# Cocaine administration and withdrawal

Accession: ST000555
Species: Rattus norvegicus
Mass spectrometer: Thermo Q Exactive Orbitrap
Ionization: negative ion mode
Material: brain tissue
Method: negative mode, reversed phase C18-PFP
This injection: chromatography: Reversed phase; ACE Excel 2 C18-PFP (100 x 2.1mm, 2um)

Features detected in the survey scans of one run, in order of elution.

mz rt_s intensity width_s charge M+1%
404.2 33 7.4e3 2 - -
422.2 33 7.4e3 3 1 26
205.0 33 3.4e4 2 1 10
276.1 33 1.1e4 2 1 18
191.0 33 9.2e3 2 - -
237.0 33 6.6e3 2 - -
579.0 34 6.4e3 3 1 21
303.1 34 1.9e4 2 - -
560.0 35 1.5e4 4 1 30
562.1 35 1.4e4 2 - -
169.0 35 6.9e3 3 - -
163.1 35 6.6e3 4 - -
472.0 35 3.4e4 2 1 14
552.6 35 3.2e4 3 - -
519.0 35 1.8e4 2 - -
538.5 35 1.5e4 2 - -
828.1 35 7.0e3 2 - -
560.9 35 6.8e3 4 - -
327.0 36 3.1e4 2 - -
593.6 36 2.2e4 2 1 40
319.1 36 1.8e4 4 - -
569.6 36 1.6e4 2 - -
417.0 36 1.2e4 2 - -
559.9 36 1.1e4 3 - -
789.5 36 6.4e3 2 - -
512.8 36 6.1e3 3 - -
758.3 36 6.0e3 2 - -
659.1 36 5.9e3 3 - -
582.7 36 3.2e4 2 - -
199.1 36 2.2e4 2 - -
626.6 36 1.9e4 2 - -
690.8 36 1.1e4 1 1 70
433.2 36 9.8e3 2 - -
595.6 36 7.4e3 2 - -
864.0 36 7.2e3 2 - -
484.8 36 3.3e4 2 - -
573.8 36 2.8e4 4 - -
406.0 36 2.8e4 2 - -
238.0 36 2.5e4 2 - -
254.1 36 1.6e4 2 - -
515.8 36 1.6e4 2 1 50
433.8 36 1.5e4 2 - -
634.0 36 1.3e4 3 - -
821.6 36 8.1e3 2 - -
286.1 36 7.6e3 2 - -
778.6 36 7.2e3 2 - -
909.6 36 6.2e3 1 - -
160.1 37 3.4e4 2 - -
475.8 37 2.8e4 5 - -
622.9 37 2.7e4 5 - -
339.0 37 2.4e4 6 - -
427.1 37 2.2e4 2 - -
260.1 37 1.9e4 3 - -
368.9 37 1.6e4 4 - -
565.1 37 1.2e4 2 - -
233.0 37 1.2e4 2 - -
613.9 37 1.0e4 2 - -
656.8 37 9.0e3 2 - -
162.1 37 7.8e3 2 - -
550.1 37 7.8e3 2 - -
669.8 37 7.5e3 2 - -
316.0 37 7.1e3 2 - -
192.2 37 6.5e3 2 - -
650.9 37 6.4e3 3 - -
159.0 37 3.4e4 2 - -
207.1 37 2.7e4 2 - -
154.1 37 1.3e4 2 - -
191.1 37 7.6e3 2 - -
364.1 38 3.2e4 5 - -
413.0 38 2.9e4 4 - -
253.1 38 2.8e4 4 - -
551.1 38 1.7e4 2 - -
302.1 38 1.7e4 5 - -
274.0 38 2.1e4 4 - -
355.0 38 1.9e4 7 - -
309.1 38 1.9e4 2 - -
229.0 38 3.6e4 4 - -
201.0 38 3.5e4 5 - -
224.0 38 3.5e4 3 - -
472.9 38 3.2e4 2 - -
287.0 38 2.9e4 2 - -
208.0 38 2.8e4 4 - -
407.9 38 2.6e4 4 - -
604.8 38 2.5e4 4 - -
780.8 38 2.4e4 3 - -
666.4 38 2.3e4 5 - -
540.1 38 2.3e4 4 - -
370.9 38 2.3e4 6 - -
697.8 38 2.2e4 3 1 69
417.0 38 2.2e4 4 - -
576.9 38 2.2e4 3 - -
272.8 38 2.1e4 2 - -
864.6 38 2.0e4 3 - -
832.9 38 2.0e4 2 - -
790.8 38 1.9e4 5 - -
703.8 38 1.9e4 4 - -
754.0 38 1.9e4 4 - -
230.0 38 1.8e4 4 - -
627.7 38 1.7e4 3 - -
956.9 38 1.7e4 2 - -
